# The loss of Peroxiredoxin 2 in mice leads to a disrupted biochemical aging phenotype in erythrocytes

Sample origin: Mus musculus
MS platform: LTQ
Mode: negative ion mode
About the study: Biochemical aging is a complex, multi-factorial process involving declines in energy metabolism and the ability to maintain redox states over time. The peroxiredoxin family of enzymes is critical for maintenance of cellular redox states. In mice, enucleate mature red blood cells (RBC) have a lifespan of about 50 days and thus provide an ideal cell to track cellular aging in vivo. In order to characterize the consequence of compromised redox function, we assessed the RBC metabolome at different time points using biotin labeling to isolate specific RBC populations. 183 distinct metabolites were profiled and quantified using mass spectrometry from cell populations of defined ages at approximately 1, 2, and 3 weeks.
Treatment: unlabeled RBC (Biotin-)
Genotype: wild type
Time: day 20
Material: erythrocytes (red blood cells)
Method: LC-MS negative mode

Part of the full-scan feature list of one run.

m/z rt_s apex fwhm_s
833.8 42 2.1e4 2
803.9 42 2.1e4 3
778.8 42 2.1e4 2
167.2 42 2.1e4 3
371.0 42 2.1e4 3
694.3 42 2.0e4 5
410.0 42 2.0e4 4
639.0 42 2.0e4 3
329.8 42 1.9e4 3
637.9 42 1.9e4 3
566.4 42 1.9e4 4
366.0 42 1.8e4 5
782.0 42 1.8e4 4
733.3 42 1.8e4 3
297.9 42 1.7e4 3
537.3 42 1.7e4 3
525.8 42 1.6e4 5
226.0 42 1.6e4 3
753.5 42 1.6e4 4
275.3 42 1.6e4 2
908.6 42 1.6e4 2
185.2 43 2.7e5 3
232.1 43 2.6e5 3
286.0 43 1.0e5 3
373.0 43 9.9e4 3
395.1 43 5.1e4 3
231.1 43 4.6e4 3
291.9 43 3.8e4 4
594.8 43 3.3e4 4
323.8 43 2.6e4 3
682.2 43 2.6e4 3
596.8 43 2.5e4 5
811.4 43 2.4e4 2
313.9 43 2.3e4 3
574.9 43 2.2e4 3
511.0 43 2.1e4 3
246.0 43 2.0e4 4
702.8 43 1.9e4 3
478.7 43 1.9e4 4
512.2 43 1.9e4 2
732.4 43 1.9e4 4
635.8 43 1.8e4 2
725.8 43 1.8e4 3
717.4 43 1.8e4 3
861.7 43 1.7e4 4
701.5 43 1.7e4 4
394.0 43 1.7e4 4
537.6 43 1.6e4 6
764.1 43 1.6e4 3
269.2 43 6.4e4 3
150.4 43 5.6e4 2
453.7 43 4.1e4 4
353.8 43 4.0e4 3
184.3 43 3.7e4 3
106.4 43 3.4e4 3
678.7 43 3.2e4 2
577.6 43 3.0e4 4
494.9 43 2.4e4 3
658.7 43 2.4e4 3
621.0 43 2.2e4 2
183.1 43 2.1e4 4
507.6 43 2.1e4 2
455.9 43 2.1e4 4
407.8 43 2.1e4 5
824.4 43 2.0e4 2
510.0 43 2.0e4 2
680.8 43 1.7e4 3
568.9 43 1.7e4 3
470.9 43 1.7e4 3
254.1 43 1.7e4 4
675.6 43 1.6e4 2
268.0 44 3.8e4 3
719.6 44 2.2e4 3
128.2 44 2.0e4 2
569.5 44 1.9e4 3
572.0 44 1.8e4 2
368.8 44 1.8e4 6
485.8 44 1.7e4 4
607.9 44 1.7e4 3
610.9 44 1.6e4 1
328.2 45 4.2e4 2
344.2 45 4.1e4 2
306.1 46 2.3e5 3
173.1 46 5.1e4 4
154.1 46 1.7e4 3
355.1 46 4.8e4 3
130.2 46 2.9e4 3
107.0 47 1.2e5 108
346.1 47 1.1e5 3
149.0 47 2.5e4 7
207.8 47 2.4e4 4
228.0 49 1.9e5 3
457.1 49 2.0e4 2
311.9 49 1.8e4 3
273.8 49 1.8e4 3
113.1 50 2.8e4 2
263.8 57 4.3e4 3
105.2 58 2.5e4 134
151.1 67 3.8e5 3
302.8 67 2.0e4 2
197.0 67 1.6e4 3
455.0 71 6.8e4 3
135.1 73 4.6e4 2
168.1 77 8.1e4 3
661.9 79 2.8e5 2
218.1 84 5.2e4 2
133.2 85 9.0e5 2
178.9 85 3.7e4 2
194.8 85 2.4e4 2
138.1 91 6.2e4 2
121.1 104 6.2e4 7
122.3 104 1.7e4 11
435.0 107 7.0e4 2
193.1 110 1.8e4 2
435.0 113 3.1e4 2
240.1 113 3.1e4 2
172.2 114 6.2e5 2
218.0 114 2.0e4 2
233.9 114 1.9e4 2
345.0 114 1.6e4 2
171.4 114 6.1e4 2
626.8 128 1.9e4 1
253.2 128 1.7e4 3
208.2 129 1.8e6 2
417.1 129 2.8e5 2
253.9 129 8.7e4 2
416.0 129 3.1e4 4
359.2 132 2.4e4 2
123.0 159 6.9e4 96
171.1 165 2.2e4 11
274.8 171 5.1e4 2
213.0 172 7.0e4 2
398.8 174 9.6e4 2
419.1 174 1.8e4 3
261.7 174 1.7e4 2
198.1 174 2.5e6 2
396.8 174 1.7e5 2
243.8 174 6.5e4 2
259.7 174 5.7e4 2
226.1 185 2.0e4 2
242.0 188 4.4e5 2
244.0 188 4.1e5 2
486.7 188 4.4e4 2
488.7 188 2.4e4 2
484.7 188 2.1e4 3
143.2 219 3.7e4 5
106.5 220 2.4e4 9
281.2 229 4.7e4 3
150.1 236 1.8e4 5
204.1 242 3.9e4 2
122.5 242 1.9e4 7
314.8 242 1.9e4 2
158.3 243 3.7e6 3
157.5 243 6.3e5 3
219.2 243 1.7e4 2
156.4 243 6.0e4 3
143.2 246 9.4e4 3
664.3 246 2.4e4 2
106.4 247 2.6e4 41
253.2 256 1.9e4 2
512.3 262 1.1e5 2
229.1 263 2.7e4 4
347.9 268 3.7e4 2
145.0 273 5.1e4 131
106.4 273 2.6e4 4
211.1 273 3.2e4 3
157.2 276 1.1e5 2
293.1 279 1.8e5 2
243.2 281 3.3e5 2
375.1 283 2.3e4 2
305.1 284 4.2e4 2
424.8 288 9.1e4 2
362.9 288 3.8e4 2
311.1 288 2.8e4 2
313.2 291 3.2e4 2
106.4 295 3.1e4 13
190.3 295 7.9e6 2
236.1 295 7.6e4 2
381.1 295 5.2e4 2
380.1 295 2.1e4 1
235.1 295 1.8e4 3
189.5 296 1.9e6 2
188.4 296 1.4e5 3
257.2 296 2.4e4 2
187.3 296 2.3e4 2
235.4 296 2.0e4 3
171.2 297 7.1e4 3
297.2 297 8.5e4 2
339.2 300 2.5e4 2
474.7 301 7.8e4 2
413.0 301 2.3e4 2
257.2 303 2.4e4 2
211.1 304 2.3e4 2
279.2 304 7.9e4 2
271.3 304 5.1e4 2
292.0 304 1.7e4 2
339.2 305 7.7e4 2
330.7 306 2.5e4 2
377.8 306 3.2e4 1
316.3 306 1.9e4 2
